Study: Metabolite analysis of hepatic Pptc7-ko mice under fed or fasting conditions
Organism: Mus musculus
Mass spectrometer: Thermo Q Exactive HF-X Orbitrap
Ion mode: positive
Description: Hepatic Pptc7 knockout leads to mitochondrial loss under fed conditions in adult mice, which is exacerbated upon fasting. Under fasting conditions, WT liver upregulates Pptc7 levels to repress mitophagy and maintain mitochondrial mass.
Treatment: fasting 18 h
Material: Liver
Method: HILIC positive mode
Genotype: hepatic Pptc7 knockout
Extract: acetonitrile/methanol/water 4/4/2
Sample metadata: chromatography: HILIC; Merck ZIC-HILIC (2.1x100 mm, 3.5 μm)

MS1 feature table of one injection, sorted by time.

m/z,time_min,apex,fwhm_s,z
155.081,11.06,3.0e5,6,-
631.150,11.07,3.1e6,3,1
824.523,11.07,1.9e6,3,1
347.156,11.07,1.1e6,3,-
240.053,11.07,8.0e5,3,-
653.132,11.07,7.4e5,3,1
346.041,11.07,3.9e5,3,-
330.191,11.07,3.7e5,5,-
346.186,11.08,1.6e6,6,-
412.163,11.08,1.4e6,6,-
332.207,11.08,1.2e6,5,1
324.129,11.08,7.2e5,5,-
367.066,11.08,6.8e5,11,-
162.583,11.08,5.7e5,5,-
161.572,11.08,5.5e5,6,-
369.061,11.08,3.3e5,9,-
165.084,11.08,3.1e5,6,-
162.184,11.08,2.6e5,3,-
538.084,11.09,8.7e5,3,-
376.196,11.09,7.3e5,7,-
236.149,11.09,2.9e5,5,-
260.113,11.09,2.7e5,3,-
83.061,11.10,3.0e6,3,-
184.058,11.10,2.0e6,5,1
177.100,11.10,1.1e6,5,-
200.103,11.10,7.7e5,5,-
163.073,11.11,2.0e6,6,-
115.087,11.11,6.1e5,5,-
114.055,11.11,5.3e5,5,-
133.097,11.11,5.2e5,5,-
241.050,11.11,4.7e5,4,-
216.063,11.11,4.4e5,5,-
882.153,11.11,4.2e5,5,-
145.063,11.11,3.3e5,5,-
185.092,11.12,3.3e6,6,1
70.066,11.12,1.6e6,6,-
333.787,11.12,8.1e5,5,-
145.050,11.12,6.3e5,6,-
361.091,11.12,5.6e5,3,-
160.074,11.12,2.6e5,6,-
